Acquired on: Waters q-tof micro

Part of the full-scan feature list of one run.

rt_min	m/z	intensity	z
3.60	660.503	1.9e3	-
3.60	854.557	1.8e3	-
3.60	834.521	1.7e3	-
3.60	677.536	1.6e3	-
3.61	651.531	1.1e4	1
3.61	339.289	3.1e3	-
3.61	764.551	3.8e3	-
3.61	829.548	3.8e3	-
3.61	857.507	1.8e3	-
3.61	581.308	1.7e3	1
3.61	929.517	1.7e3	1
3.61	923.504	1.7e3	-
3.62	911.564	5.0e3	1
3.62	928.588	3.1e3	1
3.62	821.499	1.4e3	-
3.63	880.585	9.4e3	1
3.63	818.510	6.9e3	1
3.63	730.974	4.5e3	-
3.63	788.590	3.4e3	1
3.63	1155.737	1.8e3	1
3.63	790.574	2.9e3	-
3.63	1142.792	2.3e3	1
3.65	814.531	1.4e3	-
3.65	820.509	8.0e3	1
3.65	523.470	3.1e3	-
3.65	870.526	2.4e3	-
3.65	750.508	2.2e3	1
3.66	750.498	1.9e3	-
3.66	762.508	5.3e3	1
3.66	686.512	2.2e3	1
3.67	762.500	3.6e3	-
3.68	742.476	7.0e3	-
3.68	859.590	2.3e3	-
3.68	810.507	1.4e3	-
3.68	818.501	3.7e3	-
3.68	894.545	1.9e3	1
3.68	789.591	1.8e3	-
3.69	794.494	3.3e3	-
3.69	878.571	5.6e3	-
3.69	734.559	5.2e3	-
3.69	789.528	1.0e4	1
3.69	550.490	4.5e3	-
3.69	743.480	3.6e3	1
3.69	771.506	2.4e3	-
3.69	820.586	1.8e3	-
3.69	762.567	1.7e3	-
3.69	738.541	1.7e3	-
3.70	771.511	3.4e3	-
3.70	778.599	2.0e3	1
3.70	795.494	1.4e3	-
3.70	599.503	6.5e3	-
3.70	730.466	1.7e3	-
3.70	837.490	1.7e3	-
3.70	838.613	1.5e3	-
3.70	804.543	3.5e3	-
3.70	738.503	2.6e3	-
3.70	810.510	2.1e3	1
3.70	551.493	1.4e3	-
3.70	912.581	1.4e3	-
3.71	764.531	3.5e3	-
3.71	708.550	3.0e3	-
3.71	819.500	1.7e3	-
3.71	879.573	3.3e3	-
3.72	716.522	8.6e3	1
3.72	903.595	1.8e3	-
3.72	693.517	2.0e3	-
3.72	748.535	1.8e3	-
3.72	709.552	1.5e3	-
3.72	861.549	8.2e3	1
3.72	845.529	4.6e3	-
3.73	747.516	2.9e3	-
3.73	654.530	1.9e3	1
3.73	730.822	1.4e3	-
3.73	743.542	4.9e3	-
3.73	712.494	3.9e3	1
3.73	662.477	2.6e3	1
3.73	871.546	1.4e3	-
3.73	790.602	1.4e3	-
3.73	897.542	2.1e3	-
3.73	912.564	2.0e3	-
3.73	883.529	2.0e3	-
3.73	730.457	1.8e3	1
3.73	694.528	1.7e3	-
3.73	1155.799	1.7e3	2
3.73	1168.810	1.5e3	1
3.73	750.534	1.4e3	-
3.73	929.590	1.4e3	-
3.74	652.538	2.7e3	1
3.74	750.554	1.9e3	-
3.74	599.497	1.6e3	-
3.74	815.598	1.5e3	-
3.74	760.567	4.5e3	-
3.74	840.554	4.2e3	1
3.74	662.470	2.3e3	1
3.74	1181.814	1.6e3	-
3.74	750.573	1.4e3	-
3.74	765.555	5.3e3	-
3.74	740.546	4.3e3	1
3.74	814.616	2.8e3	-
3.75	756.837	1.8e3	-
3.75	709.561	1.7e3	-
3.75	469.444	1.4e3	-
3.75	693.526	5.7e3	-
3.75	855.570	2.8e3	-
3.75	1168.312	1.4e3	1
3.75	766.546	3.3e3	-
3.75	795.557	2.6e3	-
3.75	744.559	1.4e3	-
3.76	846.525	7.2e3	1
3.76	810.592	4.8e3	1
3.76	468.441	3.8e3	-
3.76	740.505	3.0e3	-
3.76	690.562	2.7e3	1
3.76	597.491	1.4e3	-
3.76	699.542	6.1e3	1
3.76	760.485	1.6e3	-
3.76	756.811	1.6e3	-
3.76	897.555	1.5e3	-
3.77	795.514	8.2e3	1
3.77	613.518	2.5e3	1
3.77	765.532	6.8e3	-
3.77	816.596	1.4e3	-
3.77	790.569	1.2e4	1
3.77	810.622	2.2e3	-
3.77	836.560	1.4e3	-
3.78	760.497	2.3e3	1
3.78	766.535	3.5e3	1
3.78	680.545	2.7e3	-
3.78	908.615	2.6e3	-
3.78	698.558	2.3e3	-
3.78	810.519	2.1e3	-
3.78	836.524	1.7e3	-
3.78	714.544	2.6e3	1
3.78	785.585	2.3e3	1
3.78	790.524	2.1e3	-
3.78	838.610	1.4e3	-
3.79	740.517	6.0e3	1
3.79	870.532	3.8e3	-
3.79	770.557	2.2e3	-
3.79	844.590	2.0e3	1
3.79	831.557	1.7e3	-
3.79	845.585	1.5e3	-
3.79	789.518	2.4e3	-
3.79	776.552	1.6e3	-
3.80	896.542	3.4e3	-
3.80	814.605	2.5e3	-
3.80	871.534	1.9e3	-
3.80	756.480	1.8e3	-
3.80	844.527	9.3e3	-
3.80	720.492	4.1e3	1
3.82	662.510	4.9e3	1
3.82	897.540	1.5e3	-
3.82	765.520	2.9e3	-
3.82	835.586	1.7e3	1
3.83	726.506	4.7e3	-
3.83	777.554	1.7e3	-
3.83	815.604	1.6e3	-
3.83	741.520	1.5e3	-
3.83	920.559	1.4e3	-
3.83	905.593	4.6e3	-
3.83	830.553	2.2e3	-
3.83	603.526	1.9e3	-
3.83	760.583	1.8e3	-
3.83	920.543	1.7e3	1
3.83	789.547	1.4e3	-
3.83	725.560	1.4e3	-
3.84	738.526	1.1e4	-
3.84	728.519	3.1e3	-
3.84	862.550	2.9e3	-
3.84	743.537	2.2e3	-
3.84	702.555	2.0e3	-
3.84	909.553	1.8e3	-
3.84	776.554	4.7e3	-
3.84	740.547	4.7e3	-
3.84	748.541	1.8e3	-
3.84	889.585	1.5e3	-
3.84	774.556	1.4e3	-
3.84	746.514	5.5e3	1
3.84	688.530	3.8e3	-
3.84	713.542	3.5e3	-
3.84	879.573	1.9e3	-
3.84	750.511	1.8e3	1
3.84	911.562	1.6e3	1
3.85	736.585	9.3e3	1
3.85	727.515	7.4e3	-
3.85	704.589	2.8e3	-
3.85	786.578	2.3e3	-
3.85	879.587	1.7e3	-
3.85	904.589	8.4e3	-
3.85	791.578	2.3e3	-
3.85	782.491	1.9e3	-
3.85	730.466	1.5e3	-
3.86	888.569	6.7e3	-
3.86	775.549	4.5e3	-
3.86	860.605	2.9e3	-
3.86	798.542	1.6e3	-
3.86	729.517	1.6e3	-
3.86	906.596	1.7e3	-
3.86	721.584	8.0e3	1
3.86	760.572	3.0e3	-
